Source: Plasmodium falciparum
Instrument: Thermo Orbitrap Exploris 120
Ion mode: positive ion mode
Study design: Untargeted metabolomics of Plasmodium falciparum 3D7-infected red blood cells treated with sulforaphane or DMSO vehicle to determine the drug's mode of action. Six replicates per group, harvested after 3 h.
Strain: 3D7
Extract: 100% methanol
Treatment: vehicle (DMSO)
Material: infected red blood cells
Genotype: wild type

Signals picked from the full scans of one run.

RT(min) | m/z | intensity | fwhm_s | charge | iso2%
3.39 | 372.249 | 3.7e6 | 3 | - | -
3.41 | 373.233 | 1.9e8 | 5 | 1 | 2
3.41 | 530.282 | 1.3e7 | 4 | 1 | -
3.41 | 476.250 | 1.2e7 | 4 | 1 | -
3.42 | 462.349 | 8.6e6 | 6 | 2 | -
3.44 | 227.175 | 4.1e7 | 16 | 1 | -
3.44 | 369.352 | 8.6e6 | 29 | 1 | -
3.44 | 349.265 | 7.0e6 | 11 | 2 | -
3.44 | 697.522 | 5.1e6 | 11 | 1 | 8
3.45 | 84.622 | 1.6e7 | 30 | - | -
3.45 | 740.523 | 8.0e6 | 118 | - | -
3.47 | 736.576 | 1.0e7 | 117 | - | -
3.50 | 761.588 | 3.6e8 | 129 | - | -
3.50 | 84.510 | 3.7e7 | 7 | - | -
3.50 | 744.590 | 8.1e6 | 118 | - | -
3.50 | 742.540 | 6.1e6 | 131 | - | -
3.51 | 716.523 | 1.0e7 | 125 | - | -
3.51 | 766.538 | 7.6e6 | 114 | - | -
3.51 | 87.401 | 7.0e6 | 6 | - | -
3.51 | 741.526 | 4.2e6 | 105 | - | -
3.51 | 84.733 | 4.2e6 | 67 | - | -
3.51 | 87.512 | 3.3e6 | 59 | - | -
3.56 | 87.512 | 3.5e6 | 34 | - | -
3.58 | 760.585 | 7.7e8 | 126 | - | -
3.58 | 786.601 | 1.6e8 | 132 | 1 | -
3.58 | 762.592 | 9.3e7 | 126 | - | -
3.58 | 87.625 | 9.4e6 | 8 | - | -
3.59 | 734.570 | 9.1e7 | 128 | 1 | -
3.59 | 84.510 | 3.6e7 | 13 | - | -
3.59 | 212.095 | 1.8e7 | 20 | - | -
3.59 | 81.619 | 4.4e6 | 77 | - | -
3.59 | 660.557 | 2.8e6 | 61 | 1 | -
3.61 | 634.541 | 2.8e6 | 50 | 1 | -
3.62 | 743.542 | 3.0e6 | 130 | - | -
3.65 | 763.594 | 1.8e7 | 123 | - | -
3.65 | 760.630 | 5.0e6 | 56 | - | -
3.70 | 717.526 | 4.5e6 | 118 | - | -
3.71 | 84.510 | 3.5e7 | 3 | - | -
3.71 | 87.736 | 5.3e6 | 37 | - | -
3.73 | 87.625 | 1.1e7 | 11 | - | -
3.77 | 760.539 | 5.7e6 | 113 | 1 | -
3.79 | 84.510 | 3.6e7 | 16 | - | -
3.79 | 775.604 | 1.9e7 | 127 | - | -
3.79 | 84.622 | 1.6e7 | 6 | - | -
3.79 | 87.401 | 7.2e6 | 12 | - | -
3.79 | 87.736 | 5.7e6 | 6 | - | -
3.79 | 748.585 | 5.6e6 | 118 | - | -
3.79 | 84.286 | 4.5e6 | 37 | - | -
3.87 | 760.548 | 4.7e6 | 97 | 1 | 10
3.88 | 212.095 | 1.8e7 | 11 | - | -
3.88 | 746.603 | 3.7e6 | 118 | 1 | 14
3.90 | 774.601 | 4.0e7 | 123 | - | -
3.90 | 84.622 | 1.6e7 | 9 | - | -
3.90 | 87.625 | 1.3e7 | 17 | - | -
3.90 | 719.542 | 1.0e7 | 106 | - | -
3.90 | 87.736 | 6.5e6 | 15 | - | -
3.91 | 453.344 | 4.9e6 | 4 | 1 | -
3.91 | 760.631 | 4.3e6 | 55 | - | -
3.93 | 84.733 | 3.9e6 | 6 | - | -
3.93 | 745.593 | 3.9e6 | 119 | - | -
3.97 | 212.095 | 1.9e7 | 25 | - | -
3.97 | 636.557 | 4.8e6 | 66 | - | -
3.97 | 612.557 | 4.1e6 | 64 | - | -
4.02 | 84.622 | 1.4e7 | 5 | - | -
4.08 | 776.607 | 4.8e6 | 109 | - | -
4.09 | 788.615 | 3.2e8 | 116 | - | -
4.09 | 84.510 | 3.2e7 | 14 | - | -
4.09 | 718.539 | 2.3e7 | 109 | - | -
4.09 | 812.617 | 1.5e7 | 138 | 1 | -
4.09 | 84.622 | 1.5e7 | 9 | - | -
4.09 | 87.625 | 1.4e7 | 13 | - | -
4.09 | 744.555 | 1.2e7 | 119 | 1 | -
4.09 | 768.554 | 6.9e6 | 111 | 1 | -
4.11 | 752.560 | 3.9e6 | 84 | - | -
4.14 | 638.572 | 8.3e6 | 73 | - | -
4.25 | 79.021 | 3.3e6 | 15 | - | -
4.29 | 789.619 | 1.5e8 | 119 | 1 | 5
4.29 | 84.622 | 1.3e7 | 4 | - | -
4.29 | 87.736 | 6.9e6 | 15 | - | -
4.32 | 639.576 | 3.4e6 | 48 | - | -
4.35 | 84.510 | 2.5e7 | 5 | - | -
4.35 | 87.625 | 1.4e7 | 7 | - | -
4.41 | 79.021 | 5.7e6 | 8 | - | -
4.43 | 87.401 | 4.6e6 | 9 | - | -
4.49 | 212.095 | 1.7e7 | 29 | - | -
4.49 | 788.597 | 4.3e6 | 46 | - | -
4.50 | 84.510 | 2.2e7 | 26 | - | -
4.50 | 84.622 | 1.0e7 | 9 | - | -
4.50 | 87.736 | 6.2e6 | 9 | - | -
4.52 | 87.625 | 1.3e7 | 9 | - | -
4.52 | 802.632 | 3.4e6 | 93 | - | -
4.61 | 79.021 | 6.9e6 | 14 | - | -
4.63 | 87.736 | 6.4e6 | 4 | - | -
4.63 | 87.401 | 4.2e6 | 7 | - | -
4.67 | 87.736 | 5.5e6 | 16 | - | -
4.72 | 79.021 | 7.1e6 | 7 | - | -
4.78 | 84.622 | 7.3e6 | 6 | - | -
4.79 | 87.401 | 3.3e6 | 9 | - | -
4.87 | 212.095 | 1.5e7 | 34 | - | -
4.87 | 84.622 | 6.7e6 | 5 | - | -
4.90 | 79.021 | 9.9e6 | 17 | - | -
4.93 | 84.510 | 1.3e7 | 4 | - | -
5.08 | 84.622 | 4.9e6 | 5 | - | -
5.18 | 84.510 | 9.2e6 | 9 | - | -
5.31 | 84.510 | 8.6e6 | 10 | - | -
5.31 | 874.786 | 2.9e6 | 75 | - | -
5.33 | 876.801 | 3.6e6 | 77 | - | -
5.37 | 130.159 | 3.0e6 | 18 | - | -
5.48 | 84.510 | 7.3e6 | 12 | - | -
5.50 | 130.159 | 4.2e6 | 11 | - | -
5.56 | 79.021 | 1.1e7 | 7 | 1 | -
5.60 | 79.021 | 1.1e7 | 31 | - | -
5.65 | 212.095 | 6.1e6 | 8 | - | -
5.71 | 130.159 | 5.1e6 | 9 | - | -
5.71 | 788.545 | 2.8e6 | 74 | - | -
5.74 | 212.095 | 4.9e6 | 13 | - | -
5.75 | 401.265 | 7.6e6 | 60 | 1 | -
5.81 | 84.510 | 6.4e6 | 20 | - | -
5.83 | 84.622 | 3.1e6 | 21 | - | -
5.97 | 87.625 | 3.3e6 | 11 | - | -
5.98 | 811.669 | 8.4e6 | 168 | 1 | -
6.00 | 785.653 | 5.2e6 | 155 | - | -
6.00 | 81.045 | 3.0e6 | 97 | - | -
6.03 | 731.607 | 7.9e6 | 31 | - | -
6.04 | 689.560 | 4.9e6 | 21 | - | -
6.06 | 787.669 | 1.1e7 | 43 | 1 | 13
6.07 | 703.575 | 7.4e7 | 26 | 1 | 9
6.07 | 813.684 | 5.5e7 | 122 | 1 | -
6.07 | 675.544 | 6.7e6 | 17 | 1 | 9
6.07 | 701.560 | 4.5e6 | 28 | - | -
6.07 | 78.176 | 3.6e6 | 12 | - | -
6.09 | 75.502 | 4.3e6 | 4 | - | -
6.09 | 732.610 | 3.8e6 | 34 | - | -
6.10 | 428.373 | 6.7e6 | 10 | 1 | 4
6.10 | 426.358 | 3.3e6 | 10 | - | -
6.12 | 75.613 | 5.8e6 | 3 | - | -
6.13 | 400.342 | 4.4e6 | 7 | 1 | -
6.15 | 453.343 | 1.9e9 | 5 | 1 | 4
6.15 | 387.249 | 1.5e8 | 5 | 1 | 2
6.15 | 470.370 | 1.0e8 | 5 | 1 | 3
6.15 | 524.371 | 1.0e7 | 5 | 1 | -
6.15 | 480.345 | 3.0e6 | 6 | 1 | -
6.15 | 484.386 | 2.7e6 | 4 | - | -
6.16 | 679.512 | 1.1e9 | 5 | 1 | 9
6.16 | 227.175 | 2.1e8 | 5 | 1 | 1
6.16 | 75.502 | 5.4e7 | 5 | - | -
6.16 | 696.538 | 3.5e7 | 5 | 1 | 10
6.16 | 75.613 | 2.2e7 | 5 | - | -
6.16 | 613.417 | 1.8e7 | 5 | 1 | 8
6.16 | 202.078 | 8.2e6 | 6 | 1 | -
6.16 | 475.326 | 7.3e6 | 4 | 1 | -
6.16 | 496.340 | 7.0e6 | 5 | 1 | -
6.16 | 701.494 | 5.0e6 | 5 | 1 | -
6.16 | 75.725 | 4.3e6 | 5 | - | -
6.16 | 454.294 | 4.2e6 | 4 | - | -
6.18 | 79.021 | 3.7e7 | 5 | 1 | 4
6.18 | 905.680 | 6.6e6 | 5 | 1 | -
6.18 | 526.314 | 5.2e6 | 4 | - | -
6.18 | 326.378 | 4.3e6 | 4 | 1 | -
6.18 | 355.064 | 3.8e6 | 3 | - | -
6.18 | 501.322 | 3.7e6 | 8 | 2 | -
6.18 | 524.298 | 3.0e6 | 4 | - | -
6.20 | 476.250 | 3.8e7 | 4 | 1 | -
6.20 | 530.282 | 2.3e7 | 4 | 1 | -
6.20 | 453.845 | 2.0e7 | 6 | 1 | -
6.20 | 599.402 | 1.5e7 | 4 | 1 | 7
6.20 | 203.139 | 6.4e6 | 4 | - | -
6.20 | 298.097 | 5.2e6 | 4 | - | -
6.20 | 123.055 | 4.9e6 | 4 | - | -
6.20 | 332.331 | 4.8e6 | 9 | - | -
6.20 | 372.249 | 3.7e6 | 4 | - | -
6.20 | 526.372 | 3.1e6 | 3 | 2 | -
6.20 | 371.265 | 2.9e6 | 4 | - | -
6.21 | 340.259 | 1.2e8 | 15 | 2 | -
6.21 | 413.289 | 3.3e6 | 4 | - | -
6.21 | 304.300 | 3.0e6 | 17 | 1 | -
6.24 | 84.510 | 3.5e6 | 58 | - | -
6.27 | 790.623 | 5.3e6 | 47 | 1 | -
6.30 | 130.159 | 8.4e6 | 24 | 1 | -
6.33 | 762.591 | 8.8e6 | 61 | - | -
6.35 | 759.573 | 5.1e6 | 58 | - | -
6.41 | 170.081 | 2.4e7 | 9 | 1 | 1
6.51 | 269.161 | 3.8e6 | 19 | 1 | -
6.57 | 171.113 | 2.9e6 | 28 | - | -
6.65 | 247.144 | 5.7e7 | 13 | 1 | 1
6.65 | 188.071 | 8.0e6 | 11 | 1 | -
6.65 | 75.502 | 4.3e6 | 10 | - | -
6.92 | 171.113 | 2.9e6 | 17 | - | -
6.97 | 75.502 | 3.6e6 | 33 | - | -
7.00 | 171.113 | 2.8e6 | 5 | - | -
7.08 | 302.150 | 1.0e7 | 24 | 1 | -
7.09 | 215.139 | 7.5e6 | 23 | 1 | -
7.09 | 171.113 | 3.1e6 | 11 | - | -
7.11 | 90.091 | 2.7e6 | 78 | - | -
7.20 | 414.235 | 1.1e7 | 15 | 1 | -
7.27 | 218.139 | 4.3e6 | 13 | 1 | -
7.27 | 171.113 | 3.2e6 | 58 | - | -
7.35 | 374.237 | 6.3e6 | 36 | 1 | -
7.35 | 75.502 | 3.3e6 | 4 | - | -
7.40 | 373.233 | 3.2e7 | 38 | - | -
